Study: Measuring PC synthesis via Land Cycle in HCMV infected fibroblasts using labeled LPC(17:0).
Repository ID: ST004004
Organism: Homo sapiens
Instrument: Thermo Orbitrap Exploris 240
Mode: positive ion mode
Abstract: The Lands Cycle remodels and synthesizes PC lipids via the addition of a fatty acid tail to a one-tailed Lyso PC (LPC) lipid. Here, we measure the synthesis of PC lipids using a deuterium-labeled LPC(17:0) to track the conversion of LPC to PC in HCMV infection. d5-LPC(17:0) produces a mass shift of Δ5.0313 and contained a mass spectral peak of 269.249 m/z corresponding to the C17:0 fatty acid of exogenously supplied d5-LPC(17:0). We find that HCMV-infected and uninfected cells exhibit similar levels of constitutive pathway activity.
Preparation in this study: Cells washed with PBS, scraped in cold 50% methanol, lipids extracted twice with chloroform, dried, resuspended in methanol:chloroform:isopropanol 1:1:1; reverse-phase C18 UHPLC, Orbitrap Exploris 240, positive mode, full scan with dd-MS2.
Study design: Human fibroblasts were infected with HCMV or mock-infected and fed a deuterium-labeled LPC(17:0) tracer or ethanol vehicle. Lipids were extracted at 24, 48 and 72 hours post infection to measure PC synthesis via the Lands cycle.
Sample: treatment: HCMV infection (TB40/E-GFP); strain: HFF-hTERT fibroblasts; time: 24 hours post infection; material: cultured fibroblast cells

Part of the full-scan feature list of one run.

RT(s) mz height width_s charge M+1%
491 766.654 4.7e5 3 - -
491 652.671 4.1e5 4 - -
491 656.618 3.8e5 4 - -
491 698.254 2.6e5 5 - -
491 761.712 2.2e5 5 - -
491 910.568 2.1e5 6 - -
491 774.538 2.1e5 7 1 62
491 682.574 1.9e5 4 - -
491 798.681 1.6e5 6 - -
491 848.614 1.6e5 20 - -
491 904.618 1.3e5 11 - -
491 531.272 1.2e5 6 - -
491 885.785 1.2e5 3 - -
491 603.534 1.2e5 5 - -
491 440.358 1.1e5 14 - -
491 339.289 9.4e4 13 - -
491 467.262 8.4e4 6 - -
492 822.636 2.8e5 24 1 70
492 837.683 1.7e5 11 1 44
492 221.117 9.9e4 26 - -
492 819.607 7.4e4 7 - -
493 664.623 5.3e5 5 1 63
493 752.555 4.5e5 5 - -
493 610.540 3.2e5 7 1 53
493 704.616 2.7e5 4 1 43
493 634.540 7.9e4 7 - -
494 624.236 4.6e5 4 1 55
494 615.496 2.7e5 7 - -
494 802.571 2.1e5 9 - -
494 783.653 1.9e5 14 - -
494 579.402 1.3e5 38 - -
494 467.221 8.9e4 11 - -
494 792.670 5.2e5 4 1 51
494 911.801 2.6e5 4 - -
494 842.563 2.6e5 6 1 39
494 694.634 1.8e5 7 - -
494 575.503 1.8e5 7 - -
494 630.618 1.6e5 5 - -
494 876.669 1.5e5 3 - -
494 576.506 1.2e5 4 - -
494 846.621 9.3e4 15 - -
494 904.600 9.2e4 17 - -
495 1138.817 1.5e5 4 - -
495 626.587 8.8e4 9 - -
495 790.654 8.3e4 9 1 78
495 866.585 7.3e4 3 - -
495 648.629 6.8e4 6 - -
495 464.373 5.6e4 7 - -
496 756.590 3.2e5 10 1 52
496 775.668 3.0e5 11 1 60
496 634.613 1.5e5 4 - -
496 762.625 1.4e5 16 - -
496 902.584 8.4e4 4 - -
496 644.597 8.0e4 9 - -
497 825.683 2.8e5 12 1 69
497 604.564 2.2e5 4 - -
497 900.587 1.5e5 7 - -
497 531.462 1.2e5 18 - -
497 878.625 1.0e5 4 - -
497 503.356 6.0e4 6 - -
498 598.540 4.2e5 7 1 35
498 603.496 3.3e5 7 1 47
498 864.646 3.0e5 16 1 54
498 682.634 3.0e5 7 1 46
498 563.503 2.2e5 7 1 44
498 863.633 7.5e4 7 - -
498 1150.818 2.0e5 4 1 50
498 790.572 1.9e5 5 1 43
498 1172.799 1.2e5 4 - -
498 546.360 7.1e4 5 - -
498 869.677 6.7e4 7 - -
498 569.367 6.5e4 38 - -
498 744.553 6.4e4 7 - -
498 409.162 6.3e4 7 - -
498 551.371 5.7e4 7 - -
499 852.646 2.3e5 14 1 75
499 607.433 1.2e5 20 - -
499 632.597 1.2e5 6 - -
499 876.587 1.1e5 5 - -
499 864.727 6.8e4 3 - -
499 507.366 6.6e4 8 - -
500 824.614 4.5e5 14 - -
500 786.681 4.4e5 4 - -
500 636.556 3.1e5 6 1 53
500 854.626 2.1e5 5 1 51
500 720.650 1.5e5 7 - -
500 781.635 1.5e5 9 - -
501 641.546 4.3e5 6 - -
501 641.511 2.9e5 5 - -
501 776.604 1.4e5 24 - -
501 857.678 1.1e5 7 1 75
501 1009.766 1.1e5 4 - -
501 793.592 1.1e5 11 - -
501 971.640 1.0e5 12 1 78
501 877.636 9.0e4 5 - -
501 890.662 8.9e4 16 - -
501 876.607 8.6e4 4 - -
501 642.342 7.9e4 16 - -
501 358.368 6.7e4 7 - -
502 696.613 6.6e5 5 1 47
502 636.592 5.1e5 6 1 45
502 594.582 4.3e5 4 1 37
502 1215.992 3.5e5 3 1 69
502 597.509 3.4e5 5 1 37
502 687.478 2.9e5 4 - -
502 693.563 2.5e5 4 - -
502 601.520 2.4e5 6 1 41
502 616.564 2.3e5 4 - -
502 688.608 2.1e5 4 - -
502 864.586 1.5e5 6 - -
502 704.468 1.4e5 3 - -
502 1000.764 1.3e5 4 - -
502 670.561 1.2e5 3 - -
502 737.712 1.0e5 5 - -
502 677.449 1.0e5 3 - -
502 502.293 8.4e4 4 - -
502 654.576 7.2e4 5 - -
503 762.527 8.6e4 9 - -
503 905.658 8.2e4 7 - -
503 834.679 4.7e5 5 1 41
503 812.696 4.0e5 4 - -
503 840.586 2.3e5 7 1 67
503 893.623 1.7e5 12 - -
503 1244.024 1.3e5 3 - -
503 498.400 1.2e5 43 - -
503 862.569 1.1e5 4 - -
503 851.637 9.1e4 11 - -
503 921.646 8.7e4 11 - -
503 393.291 8.7e4 16 - -
504 663.496 3.2e5 6 1 45
504 724.644 2.4e5 4 1 46
504 635.502 2.0e5 4 - -
504 596.527 1.7e5 4 - -
504 780.669 1.7e5 4 1 68
504 846.657 1.7e5 12 1 70
504 675.665 1.4e5 3 - -
504 556.535 1.3e5 3 - -
504 625.540 1.2e5 5 - -
504 839.679 1.2e5 8 - -
504 715.509 7.5e4 5 - -
504 740.639 7.3e4 4 - -
504 558.421 5.9e4 35 - -
505 798.637 4.6e5 21 1 50
505 903.652 4.2e5 13 1 57
505 669.577 1.7e5 5 - -
505 569.514 1.5e5 4 - -
505 327.289 1.3e5 7 - -
505 872.732 9.3e4 11 - -
505 521.366 8.8e4 29 - -
505 786.636 8.6e4 12 - -
505 629.511 8.4e4 6 - -
506 620.597 5.9e5 7 1 49
506 209.117 4.9e5 165 - -
506 607.470 3.9e5 5 1 44
506 656.618 3.1e5 5 1 47
506 628.587 1.9e5 5 1 60
506 897.635 1.6e5 8 1 39
506 894.627 1.3e5 13 - -
506 810.636 9.0e4 23 - -
506 844.579 7.3e4 4 - -
506 312.326 6.2e4 12 - -
507 678.639 4.3e5 5 1 49
507 718.632 2.3e5 4 - -
507 822.598 2.0e5 7 - -
507 920.642 1.8e5 11 - -
507 721.718 1.6e5 7 1 59
507 624.556 1.1e5 7 - -
507 653.511 1.1e5 3 - -
507 856.618 8.0e4 12 - -
507 817.695 7.6e4 7 - -
507 752.604 6.6e4 19 - -
507 698.665 5.6e4 6 - -
507 748.621 4.1e5 20 1 55
507 806.686 1.3e5 3 - -
507 866.603 8.1e4 6 - -
507 637.538 6.2e4 9 - -
508 789.643 6.7e4 7 - -
508 863.632 6.0e4 10 - -
508 282.279 5.6e4 11 - -
508 507.366 5.6e4 18 - -
509 763.728 5.6e5 5 1 58
509 684.590 5.1e5 5 1 45
509 380.352 2.7e5 5 - -
509 833.679 1.9e5 13 - -
509 756.634 1.1e5 7 1 54
509 914.602 9.1e4 3 - -
510 648.629 5.7e5 4 1 62
510 791.635 2.0e5 16 - -
510 688.621 1.8e5 4 1 64
510 749.712 1.6e5 5 1 62
510 579.535 1.4e5 6 - -
510 578.587 1.3e5 3 - -
510 840.728 6.0e4 5 - -
510 396.332 5.7e4 11 - -
511 828.648 4.8e5 12 - -
511 866.662 4.0e5 17 1 59
511 839.699 3.5e5 11 1 57
511 845.679 1.4e5 20 - -
511 622.543 1.4e5 3 - -
511 804.587 1.3e5 8 1 59
511 619.527 1.1e5 7 - -
511 826.570 7.7e4 5 - -
512 596.597 6.0e5 4 1 42
512 339.289 1.7e5 5 - -
512 617.587 1.6e5 4 - -
512 790.633 1.6e5 13 - -
512 634.613 1.3e5 4 - -
512 633.485 1.3e5 4 - -
512 682.634 1.3e5 3 - -
512 618.579 1.3e5 3 - -
512 740.657 1.1e5 4 - -
512 912.584 1.1e5 7 - -
512 654.603 9.6e4 4 - -
512 1164.834 8.5e4 3 - -
512 503.356 6.7e4 27 - -
512 420.219 6.5e4 41 - -
512 789.685 5.2e5 10 1 50
512 774.637 3.2e5 18 1 54
512 890.602 2.3e5 5 1 53
512 795.664 1.6e5 16 1 77
512 640.624 1.4e5 3 - -
512 661.518 7.0e4 5 - -
512 716.676 6.8e4 8 - -
512 808.621 6.2e4 18 - -
513 800.696 5.1e5 3 1 43
513 822.679 4.7e5 6 1 60
513 773.729 2.3e5 4 1 53
513 733.718 1.4e5 4 1 62
513 694.591 1.3e5 4 - -
513 882.633 1.2e5 15 1 50
513 610.592 9.0e4 3 - -
513 722.527 8.2e4 39 - -
513 640.551 7.1e4 12 - -
514 850.630 9.3e4 9 - -
515 841.706 6.7e4 8 - -
516 590.587 4.7e5 4 1 39
516 608.597 2.4e5 4 - -
516 823.665 1.8e5 12 1 43
516 622.613 1.7e5 6 1 63
516 630.579 1.4e5 4 - -
516 871.693 6.0e4 9 - -
516 826.712 3.7e5 3 1 49
516 848.694 3.5e5 4 1 47
516 666.639 1.6e5 4 1 48
516 861.680 6.6e4 10 - -
517 794.686 3.4e5 4 1 59
517 913.816 2.2e5 4 1 49
517 849.681 1.7e5 14 - -
517 878.685 1.1e5 4 - -
517 848.613 6.6e4 12 - -
518 802.687 6.1e5 12 1 29
518 643.527 3.8e5 7 - -
518 824.652 2.4e5 30 - -
518 764.639 2.1e5 36 1 50
518 800.652 1.2e5 27 - -
518 632.634 1.2e5 4 - -
518 780.587 1.0e5 7 - -
518 848.652 8.9e4 16 - -
518 724.527 7.8e4 5 - -
519 698.254 6.9e5 4 1 45
519 728.656 6.7e5 4 1 50
519 570.550 6.3e5 4 1 41
519 642.603 6.0e5 4 1 45
519 638.572 5.9e5 7 1 35
519 649.518 5.0e5 4 1 38
519 689.681 4.8e5 4 1 51
519 583.529 4.0e5 4 1 51
519 742.672 3.9e5 4 1 52
519 644.563 3.6e5 4 1 55
519 673.498 2.9e5 4 1 53
519 722.665 2.9e5 7 1 62
519 656.618 2.3e5 4 - -
519 332.321 2.0e5 3 - -
519 758.605 2.0e5 7 1 50
519 682.634 1.6e5 4 1 61
519 772.662 1.5e5 4 - -
519 663.534 1.2e5 3 - -
519 741.676 1.0e5 4 - -
519 996.791 7.8e4 4 - -
519 824.697 5.6e4 6 - -
520 520.509 4.9e5 5 1 48
520 656.595 4.3e5 7 1 47
520 732.647 4.1e5 5 1 55
520 603.535 3.4e5 6 1 48
520 694.718 3.4e5 4 1 57
520 821.679 2.2e5 16 - -
520 860.695 2.1e5 6 1 46
520 735.733 2.1e5 4 1 41
520 770.703 1.7e5 3 - -
520 658.578 1.6e5 4 - -
520 680.702 1.5e5 4 - -
520 811.785 1.3e5 4 1 78
520 791.658 9.4e4 13 - -
520 714.589 7.1e4 5 - -
520 802.618 6.2e4 4 - -
521 730.613 6.5e5 4 1 69
521 854.662 2.7e5 15 1 60
521 859.693 2.1e5 15 - -
521 838.711 1.9e5 4 - -
521 644.530 1.8e5 7 - -
521 874.748 7.8e4 17 - -
521 642.342 7.5e4 12 - -
521 842.662 6.4e5 17 - -
521 662.572 3.4e5 4 1 46
521 667.527 2.4e5 5 - -
521 746.665 1.6e5 4 1 59
521 825.656 1.3e5 34 - -
521 844.668 1.2e5 18 - -
521 645.545 9.8e4 3 - -
521 721.594 9.7e4 3 - -
521 812.652 7.0e4 19 - -
522 790.655 1.6e5 16 - -
522 850.684 9.4e4 15 - -
522 892.758 8.9e4 5 1 58
523 662.644 3.3e5 4 1 61
523 750.543 6.4e4 4 - -
523 924.704 6.0e4 3 - -
523 946.686 5.9e4 3 - -
524 843.666 3.2e5 17 - -
524 702.637 1.4e5 4 1 47
524 654.618 6.6e4 3 - -
525 632.597 3.7e5 3 1 46
525 706.632 1.5e5 5 - -
525 596.566 1.4e5 5 - -
525 650.571 7.7e4 3 - -
525 710.665 6.8e5 4 1 50
525 610.613 3.9e5 4 1 53
525 631.603 3.2e5 4 1 21
525 706.613 3.1e5 4 1 48
525 636.558 2.3e5 5 1 40
525 339.289 1.7e5 5 - -
525 715.697 1.3e5 3 - -
525 696.650 1.2e5 5 1 53
525 647.501 1.2e5 4 - -
525 847.694 8.8e4 15 - -
525 668.618 8.4e4 4 - -
525 688.587 7.8e4 4 - -
525 689.587 7.6e4 3 - -
526 591.535 6.2e5 5 1 43
526 836.694 3.7e5 4 1 45
526 814.712 3.4e5 5 - -
526 654.639 2.0e5 5 1 48
526 642.618 1.8e5 5 1 48
526 660.614 1.7e5 28 1 39
526 660.629 1.6e5 4 1 47
526 804.703 1.5e5 13 1 32
527 801.657 5.8e4 27 - -
527 467.221 5.6e4 8 - -
528 892.678 7.7e4 17 - -
528 825.682 6.4e4 9 - -
528 531.462 5.9e4 24 - -
529 803.700 2.6e5 13 - -
530 723.733 6.7e5 3 1 47
530 716.640 5.1e5 5 1 57
530 681.602 3.7e5 4 1 32
530 800.733 3.3e5 4 1 47
530 636.629 2.4e5 6 1 42
530 749.729 2.0e5 3 - -
530 648.610 1.8e5 3 - -
530 740.640 7.8e4 13 - -
530 660.569 6.9e4 3 - -
530 441.298 6.1e4 11 - -
530 658.611 5.6e4 3 - -
530 848.694 6.0e5 5 1 45
530 826.712 5.4e5 4 1 50
530 664.624 1.4e5 4 1 56
530 808.701 9.0e4 3 - -
530 393.291 7.6e4 10 - -
530 922.658 5.9e4 7 - -
531 663.496 5.4e5 5 1 38
531 829.715 4.9e5 12 1 57
531 724.644 2.7e5 6 1 51
531 715.509 1.6e5 4 1 45
531 732.628 1.6e5 5 - -
531 850.629 8.0e4 4 - -
532 537.524 3.8e5 4 1 38
532 577.516 3.5e5 4 - -
532 555.534 3.0e5 4 1 40
532 669.577 2.8e5 6 - -
532 828.647 2.4e5 8 - -
532 830.663 2.1e5 16 - -
532 746.663 1.7e5 4 - -
532 905.668 1.7e5 10 1 37
532 625.540 1.7e5 5 - -
532 850.667 1.0e5 20 1 72
532 851.696 9.1e4 11 1 55
532 427.369 6.3e4 15 - -
532 225.196 6.0e4 41 - -
532 527.320 6.0e4 7 - -
533 775.744 7.0e5 4 1 51
533 624.558 6.1e5 5 1 35
533 584.566 5.6e5 4 1 45
533 735.733 5.5e5 4 1 45
533 696.606 4.2e5 4 1 50
533 612.607 4.1e5 4 1 42
533 703.696 4.1e5 3 1 40
533 706.670 3.6e5 4 1 49
533 332.321 3.2e5 3 - -
533 686.584 2.7e5 5 1 48
533 692.666 2.1e5 5 - -
